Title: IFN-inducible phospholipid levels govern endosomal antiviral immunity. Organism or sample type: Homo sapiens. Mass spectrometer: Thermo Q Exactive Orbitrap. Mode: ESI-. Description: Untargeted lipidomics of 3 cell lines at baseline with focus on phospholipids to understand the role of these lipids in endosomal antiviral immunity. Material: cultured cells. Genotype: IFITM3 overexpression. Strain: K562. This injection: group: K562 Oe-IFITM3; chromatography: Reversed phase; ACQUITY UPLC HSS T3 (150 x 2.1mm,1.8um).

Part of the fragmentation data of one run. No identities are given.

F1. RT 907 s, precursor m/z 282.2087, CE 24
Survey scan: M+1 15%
```text
61.9870	49
97.0158	44
177.9490	18
204.2221	22
205.0497	23
223.2039	24
264.2013	21
282.2095	100
```

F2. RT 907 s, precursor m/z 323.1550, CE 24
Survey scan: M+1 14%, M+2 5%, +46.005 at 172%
```text
61.9869	41
134.0501	19
136.8732	20
177.9605	19
191.0559	33
255.2339	36
323.1534	100
```

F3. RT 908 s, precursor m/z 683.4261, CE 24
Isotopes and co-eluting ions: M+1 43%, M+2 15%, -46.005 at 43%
```text
61.9870	20
505.3210	100
506.3273	19
633.7300	17
637.4276	19
```

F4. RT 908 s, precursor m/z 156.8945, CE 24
```text
57.9743	18
59.0124	21
61.9870	6
89.0233	43
92.0735	10
98.9378	17
113.0963	12
113.9252	100
115.9200	27
116.0702	6
142.8739	5
156.8943	44
```

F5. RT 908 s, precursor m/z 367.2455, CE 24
```text
61.0877	32
61.9871	99
203.0229	35
233.7776	33
283.2649	40
297.1552	100
298.1557	36
326.8198	37
```

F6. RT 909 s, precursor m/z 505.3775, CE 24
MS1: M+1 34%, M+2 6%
```text
59.0125	100
92.0704	5
92.0766	8
339.2017	5
445.3553	7
459.3274	24
460.3311	5
```

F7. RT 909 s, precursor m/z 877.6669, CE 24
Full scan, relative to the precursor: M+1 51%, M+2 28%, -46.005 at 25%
```text
112.1302	31
115.9195	35
158.9747	38
190.8214	35
199.1175	34
276.7127	40
410.1017	38
546.3892	37
699.5567	100
700.5529	43
808.3849	46
831.6488	43
850.2468	38
```

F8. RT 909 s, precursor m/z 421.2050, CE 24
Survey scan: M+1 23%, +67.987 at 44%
```text
59.0122	14
61.9870	16
62.9412	9
70.9188	10
89.0231	26
90.0545	10
159.0875	13
268.8425	13
339.2010	100
340.2050	18
```

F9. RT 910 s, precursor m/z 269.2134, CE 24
```text
59.0125	100
92.0739	11
237.8717	11
269.2134	90
```

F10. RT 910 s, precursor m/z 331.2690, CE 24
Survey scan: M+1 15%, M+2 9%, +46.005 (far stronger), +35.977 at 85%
```text
102.9057	20
112.9845	86
231.0956	23
331.2690	100
```

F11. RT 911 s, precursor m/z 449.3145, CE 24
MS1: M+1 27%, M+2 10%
```text
61.9868	44
92.0741	100
98.0410	36
121.9732	36
143.9897	38
269.0323	40
284.0829	36
302.3089	36
```

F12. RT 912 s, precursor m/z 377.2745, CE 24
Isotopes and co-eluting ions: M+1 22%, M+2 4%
```text
60.9382	48
61.9871	100
69.0194	57
92.0742	90
143.9911	95
162.0719	61
228.0287	54
```

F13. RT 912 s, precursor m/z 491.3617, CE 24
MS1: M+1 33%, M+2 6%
```text
61.9867	50
63.0072	58
81.0644	47
92.0750	100
136.1502	53
```

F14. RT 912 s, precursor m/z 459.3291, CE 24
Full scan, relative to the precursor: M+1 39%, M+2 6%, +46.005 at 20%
```text
51.0353	2
51.0374	5
51.9699	2
61.9870	2
92.0755	4
132.9659	2
134.0014	2
146.9662	2
259.0944	3
337.2873	2
421.4922	2
427.3432	3
448.0355	3
459.3281	100
```

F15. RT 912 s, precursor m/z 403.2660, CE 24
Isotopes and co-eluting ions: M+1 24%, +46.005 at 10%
```text
52.0782	11
61.9871	23
92.0735	13
138.8414	13
270.0332	15
275.2610	13
311.0692	13
403.2642	100
```

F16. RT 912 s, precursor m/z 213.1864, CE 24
```text
59.0124	34
61.9871	63
92.0753	9
105.9356	13
124.9575	22
129.9752	12
136.8254	11
159.0067	10
168.9886	21
169.1592	15
213.1860	100
```

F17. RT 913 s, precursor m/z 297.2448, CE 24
```text
85.9106	17
98.8588	17
139.1253	16
199.9900	16
215.8652	21
297.2445	100
```

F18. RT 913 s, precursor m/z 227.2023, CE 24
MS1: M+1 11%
```text
59.0124	19
61.9870	14
92.0743	14
100.9321	6
115.9197	18
158.9751	7
227.2016	100
```

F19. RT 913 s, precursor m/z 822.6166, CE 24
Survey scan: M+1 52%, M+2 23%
```text
61.6426	5
61.9870	100
64.1115	6
77.3369	7
79.0022	6
530.3247	8
```

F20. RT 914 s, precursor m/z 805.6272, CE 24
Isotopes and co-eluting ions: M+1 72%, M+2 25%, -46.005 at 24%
```text
281.2488	21
477.8441	14
578.2832	13
614.4503	13
627.5215	100
628.5304	60
704.7175	14
759.6165	35
760.6182	31
```

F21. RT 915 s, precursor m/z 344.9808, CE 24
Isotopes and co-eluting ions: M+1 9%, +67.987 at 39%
```text
59.0125	18
112.9845	100
127.0004	73
136.8991	19
177.8639	19
```

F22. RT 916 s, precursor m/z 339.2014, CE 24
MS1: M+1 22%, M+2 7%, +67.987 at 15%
```text
61.9871	12
82.0373	6
85.1216	6
256.2373	8
339.2005	100
```

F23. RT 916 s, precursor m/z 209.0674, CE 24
```text
59.0124	44
76.9687	34
90.9223	25
92.0746	30
107.9252	25
119.9616	49
127.0003	54
128.0344	34
151.9516	25
162.9339	26
164.8948	100
191.0562	30
206.9430	35
209.0659	98
```

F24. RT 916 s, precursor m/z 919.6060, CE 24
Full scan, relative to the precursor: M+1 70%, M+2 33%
```text
100.9325	22
115.9197	93
158.9750	100
643.4968	13
741.6107	56
742.6073	25
875.5906	14
```

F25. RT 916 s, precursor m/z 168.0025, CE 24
```text
59.0125	55
61.9870	96
83.0237	100
93.8767	12
109.0399	12
125.0959	14
154.8234	12
```

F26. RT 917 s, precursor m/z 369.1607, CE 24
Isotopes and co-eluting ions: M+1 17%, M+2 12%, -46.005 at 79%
```text
61.9867	61
92.0718	100
92.0774	100
117.9305	55
118.1607	49
232.9909	57
294.0547	61
367.3598	51
```

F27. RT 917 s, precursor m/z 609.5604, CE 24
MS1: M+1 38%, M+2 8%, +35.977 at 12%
```text
62.0453	32
77.0895	36
92.0738	100
114.0270	38
170.0242	48
256.9505	39
607.4257	47
```

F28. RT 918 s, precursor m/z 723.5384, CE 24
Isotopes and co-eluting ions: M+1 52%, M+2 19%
```text
57.9881	16
100.9322	26
115.9196	100
158.9746	98
159.9754	22
335.8473	20
373.1785	18
```

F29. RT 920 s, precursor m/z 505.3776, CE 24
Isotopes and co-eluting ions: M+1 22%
```text
59.0125	100
92.0759	87
387.1285	35
474.1584	57
```

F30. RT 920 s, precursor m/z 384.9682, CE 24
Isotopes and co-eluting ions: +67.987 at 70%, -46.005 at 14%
```text
59.0124	100
84.1202	27
123.0591	27
127.0007	61
174.9544	34
215.0288	24
234.9759	29
248.7342	29
284.8863	30
369.9050	32
```

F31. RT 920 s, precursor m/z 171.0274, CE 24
```text
59.0124	23
83.0237	28
83.0490	10
89.0232	100
100.9663	10
108.0442	20
115.9198	13
126.0551	40
127.0755	52
127.1119	37
148.9906	33
150.9865	32
168.9892	11
169.0867	12
```

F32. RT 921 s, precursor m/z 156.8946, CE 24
```text
59.0125	28
64.9188	3
69.0332	6
75.0073	3
89.0230	5
96.9590	8
97.0646	4
98.9379	13
99.9249	3
111.0805	4
113.0961	7
113.9251	47
115.9197	11
156.8942	100
```

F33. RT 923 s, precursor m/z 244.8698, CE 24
```text
224.8630	8
242.8728	100
244.8700	18
```

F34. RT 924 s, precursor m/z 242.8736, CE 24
```text
222.8603	7
224.8622	5
240.8710	100
241.2176	6
242.8728	89
```

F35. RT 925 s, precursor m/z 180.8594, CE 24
```text
59.0124	2
78.9578	3
96.9683	12
158.9383	6
160.9341	4
161.8848	4
162.8934	4
163.8875	3
164.8944	2
171.8399	2
178.8582	31
178.8886	5
178.9443	3
180.8587	100
```

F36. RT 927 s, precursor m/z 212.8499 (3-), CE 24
```text
177.8803	4
178.8581	32
179.8587	41
180.8588	100
181.8567	12
212.8495	6
```

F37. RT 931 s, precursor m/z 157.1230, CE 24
```text
57.0330	5
59.0125	53
78.9579	27
84.9573	5
100.9325	16
113.0961	15
113.9251	12
114.9481	7
115.9199	51
116.9274	24
139.0756	7
150.9536	5
152.9538	5
157.1227	100
```

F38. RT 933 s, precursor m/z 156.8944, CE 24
```text
59.0125	10
78.9576	5
82.0865	1
96.0732	1
96.9683	2
113.0593	1
113.0961	3
113.9253	1
114.0259	1
127.1036	1
139.0756	2
139.8914	2
155.0704	1
156.8941	100
```

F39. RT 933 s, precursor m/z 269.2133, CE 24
```text
59.0125	8
234.8721	7
236.8706	54
237.8714	100
238.8703	43
269.2136	11
```

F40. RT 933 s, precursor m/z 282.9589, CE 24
```text
57.9760	10
59.0125	17
64.0790	11
70.9026	11
77.9978	11
78.9578	30
88.9146	11
200.9548	85
281.2496	100
```

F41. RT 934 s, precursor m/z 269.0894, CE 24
```text
59.0125	8
234.8727	23
235.8737	4
236.8705	62
237.8715	100
238.8699	17
```

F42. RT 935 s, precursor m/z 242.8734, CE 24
```text
222.8595	7
224.8622	5
240.8711	100
241.2178	33
242.8728	87
```

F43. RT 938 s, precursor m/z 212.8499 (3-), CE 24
```text
178.8581	33
179.8588	43
180.8589	100
181.8567	10
211.1716	4
212.8487	8
```

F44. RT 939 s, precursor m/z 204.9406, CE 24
```text
59.0124	6
158.8849	5
159.8839	6
160.8920	30
161.8934	34
162.8928	100
202.9035	7
202.9399	5
204.9404	15
```

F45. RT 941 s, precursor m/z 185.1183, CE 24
```text
65.0471	17
96.9681	17
140.8992	72
156.8939	100
182.8590	63
183.1387	21
185.1186	87
```

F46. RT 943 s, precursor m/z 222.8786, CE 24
```text
118.0972	23
141.0153	36
146.8973	36
160.8916	35
161.8834	65
162.8924	100
190.8874	98
```

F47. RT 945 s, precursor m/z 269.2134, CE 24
```text
59.0125	60
78.9577	4
234.8719	7
236.8702	51
237.8714	100
238.8698	47
269.2138	41
```

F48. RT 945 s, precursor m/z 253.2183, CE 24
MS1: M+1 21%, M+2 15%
```text
56.7666	12
82.1898	13
90.1025	13
101.2246	13
111.7999	12
112.6910	13
120.2068	13
196.2572	14
246.4991	12
253.2179	100
```

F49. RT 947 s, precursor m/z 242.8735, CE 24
```text
78.9579	6
190.8949	6
211.1666	5
240.8713	70
241.1816	14
241.2181	100
242.8735	71
```

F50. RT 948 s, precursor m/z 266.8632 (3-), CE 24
```text
57.0836	7
61.9410	10
65.5650	10
71.1830	8
72.5114	8
100.7451	10
166.9741	17
234.8728	100
249.9935	10
740.1317	12
```

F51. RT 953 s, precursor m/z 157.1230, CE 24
```text
59.0126	30
78.9576	6
87.8611	4
99.9247	6
100.9324	9
102.0245	4
113.0963	19
113.9251	13
115.9197	39
116.9275	9
117.1257	5
157.1228	100
```

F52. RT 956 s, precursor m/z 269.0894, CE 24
```text
59.0126	100
234.8730	18
236.8712	50
237.8710	91
267.2352	17
```

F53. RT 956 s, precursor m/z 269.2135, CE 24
```text
55.0368	8
55.0782	7
59.0126	100
139.0420	9
186.9375	9
236.8705	38
237.8710	57
238.8705	27
245.9678	10
267.2347	12
269.2161	70
```

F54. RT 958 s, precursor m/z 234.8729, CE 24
```text
59.0125	100
67.0507	10
96.9399	11
97.9229	11
201.9037	13
202.9034	12
209.9549	11
234.8720	84
```

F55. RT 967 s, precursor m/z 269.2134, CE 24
```text
59.0125	100
62.9081	9
236.8703	33
237.8716	43
238.8703	14
267.2333	23
```

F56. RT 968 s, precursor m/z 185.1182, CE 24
```text
140.8995	12
185.1179	100
```

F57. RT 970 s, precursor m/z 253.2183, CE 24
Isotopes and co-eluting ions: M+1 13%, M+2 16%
```text
63.0753	12
128.0831	18
129.8515	15
200.0650	14
253.2178	100
```

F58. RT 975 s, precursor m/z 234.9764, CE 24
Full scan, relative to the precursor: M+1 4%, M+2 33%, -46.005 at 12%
```text
59.0125	100
191.9842	6
207.9524	4
234.9747	4
```

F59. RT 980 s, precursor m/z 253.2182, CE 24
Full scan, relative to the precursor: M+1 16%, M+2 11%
```text
63.5320	12
253.2185	100
```

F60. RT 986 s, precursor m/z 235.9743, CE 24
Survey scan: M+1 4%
```text
59.0125	100
191.9838	5
```

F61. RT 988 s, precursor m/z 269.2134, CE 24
```text
59.0125	100
92.0763	12
94.9934	12
144.9522	12
269.2136	72
```

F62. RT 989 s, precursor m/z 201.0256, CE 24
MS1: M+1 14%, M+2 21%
```text
59.0126	100
60.0339	7
78.9577	11
84.0957	8
104.0611	8
116.9276	45
158.8929	21
159.8932	24
199.1340	30
199.1705	77
201.0256	28
```

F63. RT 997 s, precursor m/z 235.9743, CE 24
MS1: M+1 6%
```text
59.0125	100
191.9837	6
207.9524	4
```

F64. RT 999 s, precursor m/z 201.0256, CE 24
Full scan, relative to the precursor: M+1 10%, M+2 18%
```text
59.0125	100
78.9573	9
88.8954	7
114.1088	7
116.9275	22
158.8932	13
159.8936	19
199.1342	29
199.1700	44
201.0256	19
```

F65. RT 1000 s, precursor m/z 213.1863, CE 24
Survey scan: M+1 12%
```text
52.9132	5
59.0124	10
78.9577	17
168.9199	13
178.8580	9
179.8589	17
180.8589	26
213.1856	100
```

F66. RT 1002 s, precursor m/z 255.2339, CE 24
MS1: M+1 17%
```text
255.1908	1
255.2335	100
```

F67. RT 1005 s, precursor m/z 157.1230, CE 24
```text
59.0126	22
78.9578	4
99.9246	5
100.9326	7
113.0962	13
113.9253	6
113.9471	4
114.9327	4
115.9198	23
116.9274	11
139.0761	7
157.1228	100
```

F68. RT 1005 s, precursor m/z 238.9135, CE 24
```text
55.8984	6
59.0125	100
61.9869	12
78.9579	8
116.9275	46
135.0643	7
190.0121	7
194.9062	43
238.9134	15
```

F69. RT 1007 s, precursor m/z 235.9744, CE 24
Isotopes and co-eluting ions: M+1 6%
```text
59.0125	100
191.9836	7
```

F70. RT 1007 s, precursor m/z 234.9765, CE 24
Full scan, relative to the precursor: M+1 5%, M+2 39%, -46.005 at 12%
```text
59.0125	100
191.9832	7
207.9524	4
```

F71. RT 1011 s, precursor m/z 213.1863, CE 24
```text
59.0125	9
66.9011	6
78.9577	13
151.8769	7
168.9205	10
174.9215	7
179.8595	15
180.8586	28
182.8572	8
213.1858	100
```

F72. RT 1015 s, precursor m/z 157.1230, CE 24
```text
59.0126	33
88.9718	4
99.9244	5
100.9324	10
113.0961	16
113.9251	9
115.9196	41
116.0701	5
116.9276	10
118.9920	4
139.0754	9
142.8125	4
143.0414	4
157.1227	100
```

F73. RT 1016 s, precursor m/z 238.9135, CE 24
```text
59.0125	100
60.0159	5
61.9870	6
116.9274	22
142.9242	7
194.9058	29
195.9056	6
238.9131	6
```

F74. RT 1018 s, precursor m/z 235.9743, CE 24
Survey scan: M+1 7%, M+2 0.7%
```text
59.0125	100
191.9836	7
207.9523	4
```

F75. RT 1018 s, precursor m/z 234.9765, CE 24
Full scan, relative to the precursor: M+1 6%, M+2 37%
```text
59.0125	100
191.9832	7
207.9525	5
```

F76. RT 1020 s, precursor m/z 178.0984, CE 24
```text
59.0125	100
71.9509	4
78.9576	5
89.9245	16
90.9223	9
90.9323	12
91.9199	13
92.9276	12
96.9685	42
116.9279	5
120.0557	8
178.0986	27
```

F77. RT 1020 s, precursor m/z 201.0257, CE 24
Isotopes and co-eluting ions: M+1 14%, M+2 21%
```text
59.0125	100
68.0681	5
99.9245	11
107.9802	5
116.9274	17
156.8946	5
157.0353	6
159.8933	5
199.1339	14
199.1699	37
201.0258	21
```
